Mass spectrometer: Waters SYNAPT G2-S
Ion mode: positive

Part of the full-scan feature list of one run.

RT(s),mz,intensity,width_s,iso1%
293,473.231,8.9e2,5,-
293,226.053,7.0e2,6,-
293,171.150,4.1e2,16,-
293,233.117,3.9e2,5,-
293,309.131,3.4e2,7,-
294,482.164,4.9e2,5,-
294,193.123,4.2e2,8,-
294,333.132,3.7e2,6,-
295,293.136,8.0e2,4,-
295,289.107,6.8e2,5,-
295,526.194,3.1e2,5,-
296,475.123,8.7e2,6,-
296,299.090,6.9e2,9,-
296,417.154,6.8e2,4,-
296,191.145,3.9e2,7,-
296,441.203,3.8e2,6,-
297,164.107,1.3e3,5,-
297,463.183,6.2e2,4,-
297,182.118,5.1e2,8,-
297,253.142,4.2e2,9,-
297,137.060,3.6e2,8,-
299,232.095,1.0e3,6,-
299,221.154,3.3e2,11,-
299,130.065,3.2e2,5,-
300,209.117,2.6e3,6,10
300,411.162,2.3e3,5,-
300,153.055,1.6e3,5,-
300,150.092,9.4e2,5,-
300,191.107,8.9e2,4,-
300,107.050,7.3e2,5,-
300,196.954,5.3e2,12,-
300,325.145,4.2e2,8,-
301,445.203,2.1e3,5,-
301,440.249,2.1e3,5,-
301,194.117,1.1e3,6,-
301,251.162,1.0e3,6,-
301,230.118,9.1e2,6,-
301,295.102,7.9e2,4,-
302,200.128,3.1e3,5,14
302,125.096,5.8e2,6,-
302,222.110,4.7e2,7,-
302,295.151,4.4e2,7,-
302,125.987,3.9e2,28,-
304,396.237,2.2e3,6,-
304,267.156,8.4e2,5,-
304,411.191,4.4e2,4,-
305,219.137,5.9e2,5,-
306,237.150,7.7e2,5,-
306,342.227,5.7e2,3,-
307,241.075,2.2e3,7,-
307,301.106,1.3e3,7,-
307,443.194,1.1e3,6,-
308,225.110,3.9e3,8,-
311,384.144,7.7e2,11,-
312,362.162,1.3e3,12,-
312,967.905,1.2e3,10,-
312,400.110,6.6e2,10,-
313,271.096,1.4e3,4,-
315,285.076,6.8e3,4,-
316,930.602,2.4e3,10,-
320,211.169,6.1e3,4,-
322,225.110,4.1e3,5,-
322,241.075,2.7e3,4,-
322,301.107,1.3e3,4,-
326,273.076,1.5e3,10,-
327,144.993,6.0e2,10,-
329,271.060,3.0e3,5,-
332,339.053,3.0e3,10,-
332,213.021,1.0e3,7,-
335,367.020,1.1e3,14,-
336,361.005,3.6e3,15,-
337,123.044,5.1e3,17,-
337,177.164,4.8e3,4,-
337,265.084,1.5e3,11,-
337,279.093,1.2e3,30,-
338,421.037,1.4e3,16,-
339,400.269,1.4e3,9,-
341,243.102,6.8e3,11,15
341,209.117,3.2e3,6,-
341,107.049,2.0e3,12,-
341,133.065,1.8e3,12,-
343,278.136,1.8e3,3,-
344,266.136,4.1e3,5,-
344,226.144,2.0e3,5,-
344,263.164,1.3e3,6,-
344,151.112,9.6e2,5,-
345,279.157,4.0e3,4,-
345,221.154,1.7e3,8,-
345,315.086,1.5e3,4,-
346,344.152,4.6e3,5,-
347,351.017,2.5e3,7,-
347,239.164,1.8e3,5,-
351,1042.236,7.0e3,8,-
351,1042.346,6.7e3,6,-
351,1035.907,5.9e3,6,-
352,1168.147,6.6e3,7,-
352,1176.582,6.6e3,8,-
352,1045.794,6.5e3,7,-
352,1035.559,6.5e3,4,-
352,1168.266,6.5e3,6,128
352,1096.840,6.4e3,4,-
352,1035.622,6.3e3,4,-
352,1121.192,5.8e3,6,-
352,1107.960,5.7e3,6,-
352,984.225,5.6e3,5,-
352,1107.720,4.8e3,5,-
353,1122.254,7.1e3,5,-
353,1192.333,7.0e3,6,-
353,1192.142,7.0e3,6,-
353,1121.840,6.8e3,4,-
353,1121.075,4.8e3,7,-
354,1045.573,5.2e3,7,-
355,1107.073,5.6e3,6,-
371,1097.838,6.8e3,9,-
371,985.904,2.6e3,5,-
373,995.334,2.9e3,6,-
374,1183.103,5.4e3,13,-
374,985.065,1.0e3,8,-
375,1040.123,6.6e3,6,-
376,318.136,5.2e3,5,-
376,1101.128,2.3e3,12,-
376,151.112,1.5e3,4,-
377,1036.788,6.8e3,5,-
377,1040.014,5.3e3,6,273
377,984.903,1.5e3,19,-
377,1169.895,1.5e3,10,-
377,1170.821,1.1e3,12,-
378,1169.695,6.7e3,6,-
378,1170.071,6.6e3,4,-
378,1166.135,6.2e3,4,-
381,1040.177,3.2e3,11,-
381,1039.399,2.7e3,17,-
381,1036.955,2.4e3,11,-
381,1039.342,2.2e3,21,-
381,1169.071,2.1e3,8,-
382,1100.779,6.8e3,6,105
382,1100.717,6.8e3,5,-
382,1050.467,6.2e3,7,-
382,1097.811,5.0e3,10,-
382,982.278,2.6e3,12,-
382,982.175,1.7e3,10,-
382,935.619,1.5e3,7,-
383,237.148,4.5e3,5,-
383,982.062,1.4e3,10,-
384,985.331,1.4e3,9,-
384,933.160,1.3e3,6,-
385,1169.194,6.9e3,7,141
385,1040.676,6.5e3,7,-
385,1040.066,6.5e3,8,-
385,1169.962,2.8e3,10,-
386,1166.450,5.7e3,6,-
386,1165.880,5.4e3,8,-
386,1040.734,2.1e3,22,-
386,936.208,1.3e3,12,-
387,1039.128,5.2e3,10,-
389,1170.016,4.0e3,9,-
389,1169.446,3.6e3,14,-
389,985.695,3.5e3,20,-
389,1036.623,2.2e3,11,-
389,1098.013,2.0e3,27,-
389,1039.723,1.8e3,10,-
389,982.483,1.7e3,10,-
389,1112.603,1.3e3,9,-
389,1102.069,9.4e2,9,-
390,1166.208,2.8e3,5,-
390,1101.130,1.5e3,9,-
390,936.262,1.4e3,7,-
390,301.071,1.3e3,10,-
391,1050.515,3.5e3,10,-
391,1112.194,1.7e3,21,-
391,1040.789,1.1e3,12,-
392,1100.769,6.4e3,4,-
392,1101.669,5.7e3,10,-
392,1112.070,5.0e3,7,-
392,1112.255,3.8e3,7,-
392,1098.127,3.1e3,7,-
392,1036.899,1.8e3,25,-
392,1040.636,1.5e3,8,-
392,1102.009,1.0e3,10,-
393,1166.075,2.5e3,20,-
393,1181.518,1.9e3,14,-
393,936.308,1.9e3,7,-
393,1050.406,1.5e3,15,-
393,982.543,1.3e3,11,-
393,462.267,1.1e3,5,-
394,985.498,6.9e3,7,-
394,982.376,5.7e3,6,-
394,1050.465,2.4e3,6,-
394,1050.626,1.2e3,25,-
394,1169.637,8.7e2,7,-
395,1101.711,6.7e3,5,-
395,1101.899,5.3e3,6,-
395,1097.894,4.8e3,6,-
395,1169.701,1.4e3,10,-
396,1166.146,2.4e3,6,-
396,1181.584,1.5e3,7,-
396,1170.892,7.8e2,6,-
397,1170.830,1.6e3,7,-
397,1112.013,1.1e3,8,-
397,1039.779,9.7e2,11,225
398,1169.133,1.8e3,23,-
398,1101.198,1.4e3,6,-
398,1169.019,1.2e3,20,-
398,1097.860,1.1e3,5,-
398,1166.701,1.1e3,9,-
398,982.430,1.0e3,13,-
398,936.560,9.6e2,5,-
398,1169.826,8.5e2,18,-
398,1170.949,7.8e2,7,-
399,1112.609,1.0e3,8,-
400,1040.448,2.3e3,10,-
400,1181.642,1.9e3,23,-
400,1039.618,1.6e3,13,-
400,1097.484,1.2e3,21,-
400,1100.240,1.2e3,9,-
400,936.409,9.3e2,21,-
400,1037.184,6.1e2,13,-
401,1169.104,6.6e3,7,-
401,1170.701,4.7e3,4,-
401,1100.480,2.6e3,8,-
401,1040.351,1.8e3,13,-
401,1039.461,1.6e3,12,-
402,982.167,1.9e3,17,-
402,985.695,1.6e3,16,-
402,1097.612,1.5e3,7,-
402,1101.317,1.4e3,14,-
402,1037.123,1.2e3,12,-
402,984.905,1.1e3,19,-
402,936.356,9.5e2,10,-
403,982.322,6.5e3,8,-
403,985.893,3.8e3,6,-
403,1181.821,1.9e3,9,-
403,1097.536,1.9e3,8,-
403,1112.374,1.8e3,16,-
403,1112.478,1.3e3,8,-
403,1039.408,9.5e2,14,134
403,936.313,8.5e2,9,-
405,1097.719,2.7e3,7,-
405,1036.793,2.0e3,15,-
405,1166.453,1.7e3,10,-
405,1101.177,1.4e3,8,-
405,250.178,1.3e3,5,-
405,1039.959,1.2e3,7,-
406,1166.204,2.6e3,5,-
406,1170.009,1.9e3,6,-
406,1112.082,1.6e3,11,-
406,237.149,9.3e2,11,-
407,1169.382,1.8e3,7,-
407,1036.845,1.6e3,20,-
407,1101.072,1.1e3,22,-
407,1170.756,1.0e3,8,-
407,995.122,6.7e2,9,-
408,1050.689,1.0e3,20,-
408,1181.576,1.0e3,6,-
408,1101.800,9.3e2,11,-
408,1169.464,6.3e2,16,-
409,985.483,1.7e3,8,-
409,287.091,9.8e2,5,-
410,1040.076,1.2e3,13,-
410,1097.419,8.5e2,5,-
410,1169.890,8.1e2,11,157
411,1036.735,1.3e3,16,-
411,1166.637,1.0e3,14,-
412,1182.027,1.1e3,9,-
412,1039.509,9.5e2,5,-
412,1112.133,9.3e2,12,-
412,1165.950,7.2e2,9,-
413,1166.507,6.0e3,6,-
413,1169.624,5.6e3,5,26
413,1170.260,5.3e3,4,-
413,1040.337,4.6e3,10,-
413,1169.331,3.2e3,4,-
413,1181.711,1.4e3,21,-
413,985.755,1.2e3,6,-
413,1100.302,1.2e3,8,-
413,1097.962,1.0e3,6,-
413,1098.132,8.5e2,13,-
413,1181.396,6.1e2,12,-
414,1170.007,1.2e3,10,-
414,1039.286,1.1e3,6,-
414,1181.582,8.3e2,10,-
414,984.845,6.4e2,16,-
415,1050.463,1.3e3,4,-
415,1166.327,1.1e3,13,-
415,1112.604,7.0e2,5,-
415,1098.201,6.8e2,5,-
415,985.601,6.1e2,11,-
416,1101.425,1.2e3,14,-
416,1100.722,1.0e3,11,-
416,995.443,8.2e2,16,-
418,1097.656,1.1e3,11,-
418,1169.704,8.7e2,9,113
419,1170.454,1.6e3,15,-
419,1169.261,9.9e2,10,-
420,1169.447,1.3e3,13,-
420,1166.214,1.0e3,6,-
421,332.152,1.1e3,7,-
421,985.852,4.8e2,11,-
422,936.206,7.4e2,5,-
422,1170.486,7.3e2,11,-
424,1040.183,4.7e2,7,-
425,1097.473,5.3e2,8,-
426,1181.712,4.0e2,7,-
426,1050.462,3.7e2,8,-
427,1101.305,1.2e3,15,-
427,1170.279,7.0e2,7,-
428,1178.320,8.1e2,8,-
430,1170.195,6.3e2,6,-
430,1112.306,4.0e2,9,-
430,1169.266,3.7e2,8,-
431,1169.577,5.5e2,8,-
431,1040.349,5.4e2,10,-
432,423.234,7.7e2,7,-
433,214.253,5.9e2,4,-
433,171.149,4.2e2,6,-
433,1181.830,3.0e2,15,-
434,460.194,7.6e2,3,-
434,1181.953,5.2e2,14,-
437,384.126,5.2e2,8,-
438,179.143,4.0e3,8,11
438,368.150,2.5e3,8,23
438,384.116,1.2e3,8,28
438,390.132,5.9e2,10,-
438,293.173,3.1e2,9,-
439,406.105,3.7e2,9,-
439,973.483,3.6e2,8,-
440,357.206,2.2e3,3,-
440,336.249,3.4e2,8,-
444,437.193,5.1e3,3,-
444,119.086,1.3e3,3,-
446,350.254,9.7e2,23,-
446,186.186,4.0e2,11,-
447,348.327,4.5e2,4,-
449,219.136,3.1e2,6,-
450,674.505,5.6e2,3,-
451,268.264,5.5e3,5,-
451,337.235,8.1e2,5,-
452,346.310,1.3e3,6,-
454,351.257,3.3e2,17,-
455,307.188,1.5e3,8,23
456,323.163,4.6e2,7,-
457,229.087,7.5e2,5,-
458,103.076,6.7e3,3,4
458,375.213,1.9e3,3,-
458,359.241,1.7e3,3,-
459,228.270,3.6e2,4,-
462,374.326,1.8e3,3,-
462,249.181,3.7e2,7,-
462,277.217,3.3e2,4,-
463,242.284,7.3e2,5,-
464,732.544,6.6e2,4,-
466,823.313,3.5e3,4,53
466,839.289,3.5e3,3,-
466,818.359,2.2e3,3,38
467,975.504,6.1e2,4,-
470,413.136,5.9e2,17,-
470,357.170,5.8e2,7,-
471,975.495,7.4e2,13,-
471,979.446,3.1e2,5,46
472,321.203,3.1e2,16,-
473,526.292,5.6e2,4,-
474,568.338,1.5e3,3,-
474,355.283,6.6e2,4,-
475,314.284,1.0e3,5,-
475,813.441,6.4e2,19,-
475,439.354,3.4e2,5,-
475,397.163,3.2e2,16,-
476,289.154,2.5e3,3,-
476,544.337,1.3e3,7,-
476,298.347,9.1e2,3,-
476,269.209,3.5e2,6,-
476,565.383,3.2e2,20,-
477,347.124,6.2e2,5,-
477,790.585,5.8e2,6,45
478,374.342,4.7e2,6,-
479,365.135,1.4e3,4,-
479,263.199,4.0e2,5,-
480,212.237,7.3e2,5,-
480,119.087,5.9e2,4,-
480,287.198,3.7e2,5,-
480,979.450,3.1e2,10,-
480,506.318,3.0e2,16,-
481,318.240,5.2e2,12,-
481,413.266,3.1e2,9,-
483,296.295,2.7e3,4,-
484,322.272,6.2e2,8,-
484,277.216,5.8e2,5,-
484,351.195,4.8e2,10,27
484,282.280,4.5e2,6,-
484,139.988,3.1e2,33,-
486,974.497,1.2e3,25,-
486,105.034,7.0e2,6,-
487,240.269,5.0e3,3,-
487,381.110,2.6e3,6,20
487,608.402,1.7e3,5,-
487,335.220,1.1e3,9,27
487,163.075,8.8e2,5,-
487,609.377,6.1e2,6,-
487,351.191,4.7e2,8,28
488,283.264,1.9e3,4,-
